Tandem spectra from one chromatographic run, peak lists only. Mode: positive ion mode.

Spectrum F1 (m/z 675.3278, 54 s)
peak_mz, Height
199.111, 2
203.106, 3
215.135, 3
227.101, 2
230.109, 3
241.127, 17
243.138, 4
244.128, 5
270.108, 2
286.151, 3
318.164, 3
320.180, 2
332.180, 3
344.180, 8
356.151, 2
382.218, 2
437.189, 2
444.243, 3
446.217, 3
448.182, 2
529.252, 2
529.276, 2
546.295, 3
658.296, 3
659.297, 2
672.353, 3
673.359, 3
675.326, 100

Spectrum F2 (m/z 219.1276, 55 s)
peak_mz, Height
90.057, 19
110.068, 84
116.072, 100
118.089, 10
129.058, 10
130.089, 10
138.065, 20
139.064, 10
139.096, 10
139.998, 12
144.020, 11
147.092, 10
153.101, 10
156.074, 37
157.126, 21
166.059, 77
168.074, 11
175.083, 17
175.115, 30
178.129, 26
183.063, 10
185.126, 20
187.090, 12
201.087, 31
206.119, 16
219.125, 18

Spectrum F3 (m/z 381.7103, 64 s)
peak_mz, Height
91.053, 7
119.052, 5
129.102, 38
136.075, 100
137.075, 6
147.049, 6
181.096, 37
195.077, 5
205.094, 8
207.110, 8
215.138, 58
235.106, 10
239.112, 10
239.152, 14
240.135, 28
257.129, 5
257.161, 11
264.132, 7
270.146, 7
275.101, 17
292.126, 51
293.135, 13
300.177, 6
343.233, 10
351.175, 6
367.209, 6
380.189, 8
381.709, 45

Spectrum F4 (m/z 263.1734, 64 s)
peak_mz, Height
86.085, 5
87.054, 4
98.060, 5
110.072, 7
129.104, 10
130.094, 5
139.083, 4
141.066, 5
142.047, 7
147.112, 15
157.098, 7
157.133, 100
171.106, 6
185.126, 56
186.131, 8
187.126, 4
188.068, 11
205.100, 8
206.106, 5
213.130, 8
226.156, 5
239.134, 7
244.165, 78
245.066, 5
245.106, 5
245.169, 6
251.142, 5
255.112, 5

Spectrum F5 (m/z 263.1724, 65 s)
peak_mz, Height
86.099, 21
101.105, 5
129.103, 10
130.087, 10
130.103, 6
147.113, 21
148.117, 5
157.135, 100
158.137, 9
159.139, 6
166.061, 5
185.101, 8
185.128, 57
188.039, 5
188.070, 14
189.063, 8
195.095, 8
199.151, 5
205.096, 7
209.124, 7
213.122, 14
226.160, 5
227.108, 8
232.129, 5
244.164, 66
245.095, 8
245.162, 9
251.153, 7

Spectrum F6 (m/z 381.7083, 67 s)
peak_mz, Height
91.056, 15
119.051, 16
129.102, 27
136.077, 100
148.058, 12
173.092, 14
181.099, 38
183.149, 24
188.073, 31
205.094, 18
206.098, 14
207.081, 14
207.108, 15
215.141, 31
216.143, 19
223.070, 15
226.158, 14
235.109, 17
239.151, 47
240.133, 33
257.127, 13
257.159, 18
270.139, 20
275.107, 16
292.127, 69
367.194, 13
380.185, 12
381.708, 33

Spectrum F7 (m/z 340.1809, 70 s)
peak_mz, Height
101.069, 8
110.073, 23
115.088, 4
129.102, 6
147.075, 20
155.095, 8
159.074, 5
166.087, 4
169.062, 5
188.074, 5
189.077, 5
195.115, 5
204.099, 4
226.115, 8
227.104, 31
244.128, 100
244.168, 6
245.133, 14
246.143, 4
249.066, 6
249.096, 12
253.163, 4
266.121, 25
267.124, 6
288.115, 18
305.132, 9
306.150, 10
323.142, 19

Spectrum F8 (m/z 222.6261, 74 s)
peak_mz, Height
85.048, 12
88.043, 22
101.071, 8
111.076, 14
115.046, 12
115.091, 30
130.007, 12
130.024, 11
130.050, 100
131.057, 9
147.077, 39
156.072, 8
158.058, 12
159.980, 10
173.125, 39
175.087, 11
178.089, 7
181.098, 12
195.104, 10
200.133, 26
201.127, 41
202.130, 19
203.140, 8
204.081, 9
211.145, 10
213.157, 12
214.163, 27
221.096, 12

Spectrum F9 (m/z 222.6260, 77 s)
peak_mz, Height
84.043, 49
115.089, 48
116.066, 25
123.087, 21
129.069, 24
130.053, 93
132.094, 5
147.062, 20
148.109, 18
159.071, 16
166.080, 18
173.125, 100
174.131, 20
175.087, 59
178.137, 27
185.161, 26
201.120, 23
202.109, 15
204.092, 24
211.149, 18
213.082, 15
213.159, 20
214.074, 19

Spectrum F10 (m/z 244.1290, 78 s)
peak_mz, Height
84.084, 41
86.093, 49
86.104, 58
114.042, 37
120.053, 46
129.101, 56
134.050, 82
147.075, 74
147.110, 92
148.061, 40
158.100, 53
159.086, 43
177.056, 42
180.115, 38
181.099, 100
185.167, 40
186.085, 43
186.166, 34
197.126, 47
198.123, 46
208.073, 46
209.122, 38
213.143, 43
217.105, 41
225.154, 37
226.083, 41
227.039, 51
227.098, 50

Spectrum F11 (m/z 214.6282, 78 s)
peak_mz, Height
84.047, 37
85.049, 34
86.096, 22
101.060, 29
115.082, 38
129.098, 19
129.987, 25
130.047, 100
130.081, 21
131.054, 28
144.098, 29
157.134, 74
177.100, 18
182.101, 21
185.130, 42
186.079, 32
186.133, 29
187.080, 18
187.106, 16
194.086, 21
199.177, 35
204.048, 21
205.128, 5
206.114, 26

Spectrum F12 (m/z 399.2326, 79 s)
peak_mz, Height
110.070, 4
116.073, 6
130.103, 3
148.061, 4
157.097, 3
158.093, 8
160.055, 3
173.088, 5
175.111, 4
184.116, 3
187.093, 4
188.065, 8
197.130, 10
198.136, 3
201.122, 3
205.096, 6
215.139, 4
218.067, 3
228.132, 8
230.114, 3
235.088, 4
271.162, 3
282.164, 3
286.137, 4
287.178, 3
339.210, 4
397.241, 4
399.234, 100

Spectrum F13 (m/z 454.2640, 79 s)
peak_mz, Height
103.053, 3
116.071, 4
129.103, 3
155.076, 3
169.097, 4
169.136, 4
180.077, 9
182.080, 3
211.102, 12
212.107, 4
215.138, 53
216.137, 3
216.152, 3
228.129, 8
229.123, 4
230.118, 4
231.086, 3
240.131, 5
244.127, 56
248.111, 3
283.061, 3
299.218, 3
307.135, 5
322.120, 3
337.174, 3
343.129, 3
418.224, 3
454.264, 100

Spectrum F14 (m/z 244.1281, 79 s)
peak_mz, Height
88.040, 14
104.056, 14
112.090, 16
117.067, 21
120.084, 15
121.063, 12
129.103, 17
130.049, 18
139.081, 11
144.083, 15
147.045, 11
147.068, 33
147.112, 28
148.079, 11
158.043, 13
159.959, 13
170.007, 21
171.079, 12
175.116, 12
181.097, 22
181.177, 11
182.076, 14
194.119, 14
197.125, 11
214.191, 12
217.127, 32
242.171, 18
244.126, 100

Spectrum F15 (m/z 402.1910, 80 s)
peak_mz, Height
102.052, 45
129.075, 27
148.060, 100
167.079, 53
169.105, 38
173.092, 55
187.107, 65
188.073, 51
191.089, 34
197.127, 54
198.129, 43
200.143, 41
201.121, 51
203.105, 72
205.097, 35
213.157, 29
230.107, 48
230.160, 28
235.085, 89
241.117, 27
244.162, 47
255.123, 34
257.155, 28
258.143, 30
314.136, 27
332.125, 85
373.172, 29
400.229, 77

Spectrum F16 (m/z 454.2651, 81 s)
peak_mz, Height
169.131, 5
180.072, 9
185.165, 3
187.107, 3
205.074, 3
211.107, 5
212.108, 6
215.139, 58
216.155, 4
223.107, 5
227.099, 4
228.129, 7
229.112, 4
229.131, 3
229.158, 4
230.127, 6
233.097, 3
240.133, 19
244.127, 61
245.132, 4
268.098, 4
307.144, 4
309.186, 4
337.185, 9
341.182, 4
373.191, 4
436.220, 3
454.266, 100

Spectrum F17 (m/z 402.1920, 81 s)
peak_mz, Height
86.029, 18
130.046, 22
148.060, 100
171.077, 21
173.089, 41
173.126, 26
187.115, 19
188.071, 21
198.131, 33
199.070, 21
201.092, 32
203.096, 20
205.095, 38
219.095, 22
227.062, 21
231.102, 25
235.087, 53
240.138, 21
255.135, 25
258.144, 19
259.133, 20
284.124, 24
286.132, 26
289.089, 22
314.167, 33
332.149, 59
373.171, 40
400.240, 71

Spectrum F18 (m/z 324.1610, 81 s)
peak_mz, Height
148.060, 10
157.076, 11
159.076, 10
162.089, 15
183.150, 23
185.095, 16
189.085, 13
194.130, 10
195.113, 14
199.069, 11
203.098, 18
214.978, 13
221.101, 24
221.127, 16
227.122, 13
229.154, 31
231.108, 10
233.098, 24
237.035, 11
244.165, 27
245.168, 14
261.131, 11
269.104, 12
272.136, 100
273.139, 10
282.118, 10
284.138, 11
289.094, 10

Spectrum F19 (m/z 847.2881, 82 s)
peak_mz, Height
147.081, 5
165.102, 5
199.071, 7
229.152, 11
240.100, 8
241.082, 9
244.131, 8
258.108, 5
259.106, 6
276.132, 15
281.123, 4
310.103, 7
328.119, 16
387.156, 6
414.231, 6
421.126, 5
428.256, 6
443.128, 6
444.238, 7
457.177, 5
474.182, 22
568.206, 5
585.229, 8
603.244, 11
749.304, 13
750.311, 5
808.007, 11
847.286, 100

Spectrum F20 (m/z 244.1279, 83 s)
peak_mz, Height
102.020, 39
102.036, 37
102.115, 48
103.024, 46
104.054, 41
112.086, 45
115.087, 41
116.071, 38
120.066, 41
126.055, 42
127.088, 52
129.102, 59
130.082, 41
146.059, 41
147.066, 37
159.090, 67
173.133, 37
181.057, 39
183.149, 47
187.142, 40
200.140, 44
211.145, 41
214.194, 40
217.137, 100
217.265, 43
227.142, 60
227.167, 41
229.115, 41

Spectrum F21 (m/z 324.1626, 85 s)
peak_mz, Height
86.096, 9
102.051, 8
104.057, 8
129.098, 14
156.085, 15
166.065, 25
166.089, 11
183.122, 20
183.152, 38
195.078, 9
200.145, 21
207.112, 14
213.085, 17
219.123, 15
227.089, 11
229.153, 69
231.113, 11
235.064, 9
244.130, 9
254.119, 9
255.104, 17
256.070, 10
269.154, 17
272.067, 9
272.136, 100
273.139, 24
301.155, 13
324.160, 23

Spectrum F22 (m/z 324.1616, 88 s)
peak_mz, Height
104.054, 4
120.078, 5
159.076, 4
166.059, 4
166.084, 4
174.134, 6
183.124, 9
183.149, 14
184.152, 6
200.152, 10
210.089, 11
213.083, 5
227.096, 3
229.154, 43
230.157, 11
235.109, 6
237.093, 4
244.141, 4
251.104, 4
255.109, 7
271.154, 13
272.040, 4
272.135, 100
273.140, 13
301.160, 18
301.673, 5
311.127, 4
315.149, 3

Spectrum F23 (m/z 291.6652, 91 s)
peak_mz, Height
118.086, 66
119.091, 15
129.066, 18
129.103, 100
132.068, 19
158.063, 26
158.110, 17
159.088, 15
163.081, 18
169.127, 24
183.089, 15
195.111, 17
201.098, 25
212.103, 39
213.086, 25
215.138, 57
219.154, 29
225.117, 16
240.130, 54
240.178, 21
241.096, 32
245.151, 27
247.102, 22
260.151, 33
272.164, 18
273.050, 16
283.154, 76
290.108, 22

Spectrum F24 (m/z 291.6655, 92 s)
peak_mz, Height
86.101, 29
110.071, 23
112.092, 29
118.092, 48
122.070, 20
129.102, 50
130.050, 23
132.068, 28
157.126, 22
169.069, 29
176.092, 34
182.126, 22
192.099, 22
201.103, 53
213.094, 30
215.131, 43
225.121, 20
226.157, 33
234.091, 28
235.123, 23
236.132, 23
240.098, 47
240.134, 37
244.162, 32
245.150, 30
247.110, 100
275.117, 20
283.155, 40

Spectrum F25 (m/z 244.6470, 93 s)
peak_mz, Height
84.081, 13
85.085, 9
86.099, 21
103.053, 13
110.072, 9
115.083, 9
120.080, 35
121.065, 12
123.087, 7
129.103, 27
130.047, 22
134.051, 8
147.074, 13
147.112, 43
173.124, 8
181.094, 10
198.131, 13
217.131, 100
218.135, 27
226.125, 25
226.150, 16
227.098, 14
227.137, 15
230.084, 8
239.172, 8
242.193, 9
243.081, 8
243.131, 9

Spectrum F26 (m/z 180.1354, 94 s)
peak_mz, Height
86.098, 74
87.097, 45
112.079, 37
120.078, 15
121.052, 38
121.076, 42
123.006, 17
129.101, 100
147.105, 35
163.086, 35

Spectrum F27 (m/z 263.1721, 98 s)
peak_mz, Height
86.099, 17
110.070, 7
120.080, 8
126.052, 7
129.101, 11
130.086, 10
147.112, 10
157.078, 6
157.132, 100
158.134, 17
167.116, 5
171.112, 6
175.087, 5
178.083, 5
185.126, 53
185.169, 5
186.130, 8
187.110, 9
188.068, 13
195.114, 8
203.080, 18
226.155, 8
227.150, 6
230.151, 7
244.164, 67
245.088, 30
245.168, 12
246.096, 7

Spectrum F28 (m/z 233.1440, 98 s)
peak_mz, Height
79.051, 21
110.071, 100
116.072, 27
120.083, 39
130.052, 17
132.102, 28
149.038, 12
156.067, 13
157.074, 19
166.061, 77
171.112, 17
175.083, 32
178.135, 11
185.162, 17
187.145, 26
188.067, 18
190.138, 23
191.083, 9
191.125, 18
192.101, 13
196.122, 18
207.112, 62
210.092, 17
215.140, 26
223.119, 20
223.143, 37
226.125, 19

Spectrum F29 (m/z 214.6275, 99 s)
peak_mz, Height
84.044, 43
86.100, 17
99.092, 5
101.049, 5
115.085, 40
116.072, 9
126.087, 6
128.070, 6
128.095, 6
130.050, 100
131.046, 6
146.068, 5
150.011, 5
157.134, 25
158.043, 5
159.093, 8
166.122, 12
181.100, 6
185.077, 5
185.130, 26
187.092, 5
187.139, 8
188.066, 8
198.071, 6
199.103, 14
201.081, 6
206.122, 9
211.144, 6

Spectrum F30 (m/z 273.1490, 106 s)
peak_mz, Height
86.100, 38
100.060, 28
110.074, 57
111.077, 27
118.085, 98
119.073, 31
120.081, 34
123.063, 27
127.087, 35
128.094, 35
129.101, 34
145.101, 28
156.076, 30
183.118, 25
195.074, 82
197.086, 38
199.068, 32
199.141, 30
202.112, 46
210.132, 30
230.119, 100
231.117, 30
239.108, 37
245.105, 39
252.181, 32
254.062, 26
255.144, 30
268.128, 56

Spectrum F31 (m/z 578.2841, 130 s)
peak_mz, Height
120.082, 6
147.077, 7
185.094, 7
203.102, 7
215.139, 8
217.118, 49
218.128, 8
226.118, 17
229.152, 27
234.109, 8
235.117, 22
245.126, 11
246.132, 6
266.125, 33
267.128, 6
268.125, 6
314.169, 52
315.171, 8
331.160, 17
332.139, 9
350.139, 32
363.175, 16
376.192, 13
428.212, 23
429.216, 10
575.280, 100
576.292, 95
578.283, 80

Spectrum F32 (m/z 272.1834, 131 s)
peak_mz, Height
86.097, 35
116.055, 12
127.091, 11
129.102, 100
130.050, 14
130.091, 18
156.077, 14
156.101, 12
167.089, 14
169.096, 10
178.124, 12
183.115, 13
183.147, 11
185.163, 48
187.107, 37
197.126, 10
198.125, 10
199.085, 11
201.069, 11
201.124, 75
202.130, 27
213.155, 27
215.101, 35
228.174, 24
229.116, 40
257.093, 12
257.195, 13
258.185, 17

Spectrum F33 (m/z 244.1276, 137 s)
peak_mz, Height
86.099, 100
115.056, 50
120.079, 67
130.034, 39
130.050, 98
130.085, 42
144.100, 42
150.099, 37
158.091, 41
166.161, 44
179.065, 28
180.091, 34
181.098, 40
194.140, 13
197.119, 88
200.165, 33
207.100, 28
210.060, 50
217.143, 37
225.122, 21
227.176, 30
230.051, 40
230.151, 27
231.148, 15

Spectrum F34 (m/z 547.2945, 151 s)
peak_mz, Height
136.076, 3
183.149, 24
189.123, 6
211.144, 12
215.138, 13
233.127, 6
235.140, 5
261.122, 4
263.139, 3
272.160, 3
286.175, 100
287.177, 13
300.187, 3
376.184, 6
385.240, 3
427.259, 5
463.255, 3
511.272, 5
547.293, 11

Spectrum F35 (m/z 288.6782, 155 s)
peak_mz, Height
86.096, 3
110.072, 47
111.074, 3
116.071, 100
117.073, 7
178.133, 11
223.155, 36
224.160, 5
251.149, 59
252.154, 8

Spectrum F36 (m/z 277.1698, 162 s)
peak_mz, Height
86.096, 100
87.100, 10
95.060, 7
132.102, 22
161.099, 6
167.058, 8
167.082, 24
171.058, 7
183.149, 58
184.105, 16
184.148, 8
195.071, 28
196.061, 7
210.157, 6
211.150, 26
212.104, 93
213.103, 17
229.152, 84
239.138, 12
240.093, 8
248.006, 8
254.136, 10
254.162, 20
262.157, 8
263.099, 7
263.148, 8
264.135, 14
265.146, 6

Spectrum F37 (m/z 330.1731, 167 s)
peak_mz, Height
116.067, 46
120.068, 48
128.108, 30
130.051, 28
148.061, 28
171.114, 40
172.111, 23
194.110, 20
195.117, 19
198.070, 24
199.103, 21
213.115, 25
213.157, 32
214.112, 20
216.127, 22
217.134, 50
218.125, 22
225.124, 19
227.104, 54
228.134, 19
245.105, 100
245.125, 88
268.159, 63
282.182, 21
301.151, 20
311.151, 34
318.170, 26
320.196, 21

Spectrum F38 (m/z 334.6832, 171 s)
peak_mz, Height
86.098, 9
156.103, 5
167.080, 9
184.104, 9
195.077, 6
201.123, 100
202.125, 6
212.103, 40
213.105, 6
229.118, 24
229.155, 40
230.117, 5
230.157, 6
267.133, 3
309.143, 6
326.172, 4

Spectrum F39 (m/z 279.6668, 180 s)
peak_mz, Height
120.081, 100
121.087, 9
166.086, 66
167.092, 9
167.120, 7
169.134, 14
171.148, 40
172.152, 4
180.105, 4
182.123, 8
183.127, 12
195.109, 5
197.126, 7
199.142, 37
200.148, 7
235.105, 3
263.137, 17
264.142, 6

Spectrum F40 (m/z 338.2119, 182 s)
peak_mz, Height
86.100, 13
110.070, 13
116.070, 100
129.105, 14
143.118, 10
147.106, 8
164.122, 9
166.050, 8
166.062, 9
177.100, 10
177.991, 9
201.119, 17
210.131, 8
211.148, 16
217.131, 9
220.099, 14
223.109, 12
223.145, 12
229.112, 8
234.140, 12
237.130, 53
244.131, 10
252.163, 8
261.140, 17
280.166, 9
298.175, 10
333.197, 12
334.196, 13

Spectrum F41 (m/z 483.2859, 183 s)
peak_mz, Height
169.130, 3
183.150, 13
211.141, 12
215.137, 100
216.141, 14
230.114, 4
308.194, 9
312.185, 3
316.182, 13
391.231, 4
409.250, 3
421.283, 5

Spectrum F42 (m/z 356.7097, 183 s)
peak_mz, Height
116.069, 10
124.078, 4
141.103, 7
180.076, 11
181.096, 5
183.120, 9
183.145, 4
195.115, 5
197.105, 5
199.178, 5
212.154, 4
213.158, 4
217.131, 7
223.115, 12
224.123, 4
227.172, 6
229.154, 100
230.144, 4
231.161, 6
240.142, 38
241.146, 5
279.171, 4
300.169, 7
301.174, 4
309.184, 4
320.174, 5
336.209, 5
337.199, 10

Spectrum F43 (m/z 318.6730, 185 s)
peak_mz, Height
116.071, 100
120.080, 12
136.076, 12
233.129, 37
233.165, 20
234.127, 3
234.164, 3
261.122, 20
261.159, 29
262.158, 5

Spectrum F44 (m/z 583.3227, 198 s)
peak_mz, Height
86.099, 18
116.069, 72
120.065, 19
178.128, 18
203.102, 46
215.141, 28
223.158, 19
226.117, 19
229.153, 89
230.113, 69
230.155, 23
244.127, 53
244.160, 28
245.116, 100
246.116, 23
260.137, 18
261.138, 30
263.132, 25
270.172, 17
281.121, 19
285.113, 21
288.130, 26
326.207, 33
327.202, 34
344.176, 19
346.132, 25
571.244, 18
581.307, 20

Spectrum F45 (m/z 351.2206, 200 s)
peak_mz, Height
95.042, 13
95.060, 15
110.065, 14
120.082, 48
122.073, 18
132.100, 16
165.120, 15
191.112, 30
192.117, 16
215.092, 14
217.132, 13
219.111, 77
229.124, 17
229.151, 100
230.160, 14
235.150, 40
236.099, 35
236.157, 20
237.125, 13
245.134, 14
245.832, 14
248.155, 13
257.135, 12
263.151, 69
279.187, 14
291.120, 16
334.159, 18
349.118, 13

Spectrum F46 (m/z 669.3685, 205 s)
peak_mz, Height
169.112, 11
183.148, 13
195.112, 11
197.100, 15
197.126, 10
211.142, 25
215.138, 9
228.127, 13
229.154, 41
230.159, 10
232.068, 10
244.125, 18
245.126, 8
249.132, 8
263.138, 11
310.210, 12
326.206, 60
327.206, 13
332.135, 10
342.187, 14
358.168, 10
360.193, 29
439.282, 16
441.244, 10
666.418, 21
667.357, 12
667.406, 16
669.372, 100

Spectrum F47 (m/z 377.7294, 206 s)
peak_mz, Height
116.070, 40
120.079, 6
169.134, 7
183.146, 9
195.152, 9
197.124, 14
199.143, 7
217.133, 7
225.170, 10
229.153, 100
230.156, 12
261.127, 7
262.153, 7
263.121, 8
265.169, 6
268.194, 5
282.192, 26
283.184, 8
290.138, 23
294.152, 7
294.169, 5
296.195, 20
307.185, 5
312.690, 6
342.216, 5
344.187, 7
360.192, 6
376.168, 7

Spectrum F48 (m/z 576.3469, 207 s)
peak_mz, Height
116.070, 100
117.069, 9
183.148, 23
187.107, 63
195.109, 8
211.141, 9
215.104, 13
216.115, 14
229.153, 58
230.112, 19
230.154, 8
231.101, 8
231.173, 8
236.124, 8
244.125, 8
244.152, 12
245.108, 13
251.150, 12
254.149, 12
259.110, 10
326.205, 29
342.195, 8
427.266, 8
458.185, 9
477.201, 9
574.265, 9
574.329, 27
576.343, 22

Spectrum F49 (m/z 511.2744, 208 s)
peak_mz, Height
116.071, 54
171.148, 10
172.154, 4
199.144, 18
200.143, 4
213.085, 4
213.127, 5
213.165, 4
217.132, 6
229.155, 18
240.145, 3
244.128, 7
245.112, 100
246.118, 15
255.128, 3
283.127, 53
284.130, 9
342.178, 8
355.154, 4
358.211, 4
368.216, 19
373.169, 6
396.212, 54
397.215, 17
427.269, 4
455.271, 6
472.287, 4
511.273, 12

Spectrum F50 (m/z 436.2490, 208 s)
peak_mz, Height
86.099, 47
116.072, 100
118.087, 66
129.108, 22
132.099, 17
153.060, 18
156.099, 23
180.031, 24
183.150, 22
211.127, 25
213.159, 67
229.115, 21
229.152, 74
230.108, 19
232.180, 30
243.110, 18
244.131, 36
245.123, 27
261.124, 25
289.089, 19
301.104, 25
313.180, 17
321.158, 18
322.192, 44
324.176, 17
343.183, 20
344.184, 26
418.220, 22

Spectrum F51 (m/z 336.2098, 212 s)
peak_mz, Height
86.098, 27
98.058, 6
120.081, 71
121.085, 8
126.054, 6
132.101, 100
133.104, 5
167.113, 3
169.133, 7
171.148, 42
172.150, 6
183.132, 4
195.113, 14
197.130, 5
199.144, 38
200.145, 5
212.138, 5
217.133, 11
245.128, 9
279.166, 9
294.182, 5
296.198, 13
314.184, 16

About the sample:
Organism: Staphylococcus epidermidis
Acquired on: maXis
This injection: setting: healthy human skin isolate; extract: methanol; medium: Tryptic Soy Broth; material: bacterial culture supernatant extract
Title: Staphylococcus healthy skin isolates
Repository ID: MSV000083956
